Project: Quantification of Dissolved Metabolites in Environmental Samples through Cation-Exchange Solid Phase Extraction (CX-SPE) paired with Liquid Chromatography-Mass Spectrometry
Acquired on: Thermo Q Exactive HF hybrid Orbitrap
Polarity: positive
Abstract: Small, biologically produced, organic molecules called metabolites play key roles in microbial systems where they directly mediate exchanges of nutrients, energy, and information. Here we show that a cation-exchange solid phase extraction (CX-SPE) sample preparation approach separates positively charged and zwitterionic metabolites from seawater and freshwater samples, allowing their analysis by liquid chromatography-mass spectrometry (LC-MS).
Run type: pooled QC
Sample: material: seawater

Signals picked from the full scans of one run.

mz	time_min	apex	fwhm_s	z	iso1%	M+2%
171.088	9.81	2.3e5	3	-	-	-
252.145	9.81	2.2e5	4	-	-	-
228.124	9.81	2.1e5	4	-	-	-
137.071	9.81	2.0e5	6	-	-	-
76.076	9.81	2.0e5	5	-	-	-
89.035	9.81	1.9e5	11	-	-	-
96.045	9.81	1.9e5	4	-	-	-
144.102	9.81	1.8e5	4	-	-	-
257.150	9.81	1.8e5	4	-	-	-
103.051	9.81	1.7e5	4	-	-	-
94.066	9.81	1.7e5	4	-	-	-
121.076	9.81	1.6e5	4	-	-	-
139.050	9.81	1.6e5	4	-	-	-
107.061	9.81	1.5e5	4	-	-	-
354.099	9.81	1.5e5	5	-	-	-
244.119	9.81	1.5e5	7	-	-	-
137.108	9.81	1.5e5	4	-	-	-
382.130	9.81	1.5e5	4	-	-	-
69.045	9.81	1.5e5	8	-	-	-
284.162	9.81	1.4e5	7	-	-	-
313.176	9.81	1.4e5	4	-	-	-
420.121	9.81	1.4e5	5	-	-	-
323.057	9.81	1.3e5	5	-	-	-
204.088	9.81	1.3e5	5	-	-	-
100.040	9.81	1.3e5	4	-	-	-
173.092	9.81	1.3e5	7	-	-	-
105.045	9.81	1.3e5	23	-	-	-
215.103	9.81	1.2e5	6	-	-	-
174.087	9.81	1.2e5	4	-	-	-
96.081	9.81	1.1e5	5	-	-	-
162.113	9.99	7.9e6	12	1	8	-
62.983	9.99	2.0e5	41	-	-	-
98.072	10.01	2.8e5	28	-	-	-
60.058	10.03	4.8e5	66	-	-	-
91.030	10.03	2.3e5	379	-	-	-
241.130	10.03	2.3e5	10	1	13	8
135.048	10.04	4.6e6	11	1	6	4
144.982	10.07	5.4e5	404	-	-	-
146.118	10.09	4.5e6	11	1	7	-
277.090	10.17	4.1e5	11	1	10	-
144.102	10.17	1.9e5	13	1	9	-
120.066	10.18	1.7e5	14	-	-	-
130.123	10.20	2.4e5	120	-	-	-
236.149	10.22	2.4e5	13	1	10	-
126.022	10.26	1.3e5	14	-	-	-
227.053	10.28	1.5e5	9	1	8	-
130.047	10.36	4.4e5	12	-	-	-
90.056	10.42	2.4e5	10	-	-	-
86.061	10.46	1.2e5	22	-	-	-
202.069	10.49	1.1e5	17	-	-	-
162.076	10.50	1.5e5	15	-	-	-
180.087	10.52	1.2e5	16	-	-	-
87.092	10.54	1.2e6	5	-	-	-
73.077	10.54	1.1e6	5	-	-	-
102.067	10.54	1.2e5	6	-	-	-
156.077	10.68	3.4e5	30	1	6	-
157.074	10.70	2.2e5	26	-	-	-
290.135	10.76	1.2e5	17	1	13	-
62.982	10.86	2.3e5	48	-	-	-
86.061	10.88	1.3e5	10	-	-	-
90.056	10.89	1.8e5	13	-	-	-
132.066	10.91	2.8e5	14	-	-	-
93.074	10.92	4.2e5	13	1	3	-
117.114	10.99	2.0e5	126	-	-	-
120.066	11.02	1.2e5	24	-	-	-
179.074	11.10	3.2e5	11	1	8	4
147.077	11.13	2.2e5	23	-	-	-
130.050	11.15	1.4e5	23	-	-	-
87.092	11.16	1.1e6	4	1	4	-
73.077	11.16	1.0e6	6	1	3	-
97.077	11.16	4.2e5	6	-	-	-
111.092	11.16	4.1e5	6	-	-	-
98.072	11.16	3.4e5	8	-	-	-
85.077	11.16	2.4e5	6	-	-	-
113.108	11.16	1.6e5	5	-	-	-
102.067	11.16	1.3e5	5	-	-	-
132.077	11.26	2.1e6	10	1	4	1
258.110	11.28	1.8e5	11	-	-	-
159.077	11.31	3.6e5	12	1	7	-
148.061	11.46	1.5e5	18	-	-	-
60.058	11.51	4.8e5	24	-	-	-
375.038	11.54	1.5e5	20	1	12	-
353.056	11.56	7.5e5	21	1	13	-
227.114	11.59	1.3e5	15	1	10	-
146.093	11.62	1.3e5	12	-	-	-
87.092	11.75	6.9e5	4	-	-	-
90.056	11.78	1.9e5	12	-	-	-
86.061	11.85	1.4e5	36	-	-	-
365.106	11.87	1.6e5	17	1	13	-
148.061	11.87	1.5e5	16	-	-	-
60.058	12.10	4.7e5	33	-	-	-
176.103	12.11	1.8e5	14	1	7	-
159.077	12.11	1.8e5	19	1	8	-
60.058	12.15	5.0e5	5	-	-	-
278.903	12.18	1.2e5	122	-	-	-
87.092	12.19	1.7e5	12	-	-	-
60.058	12.26	4.3e5	7	-	-	-
60.058	12.41	4.6e5	11	-	-	-
179.035	12.56	2.0e5	304	-	-	-
146.118	12.59	8.9e5	17	1	7	-
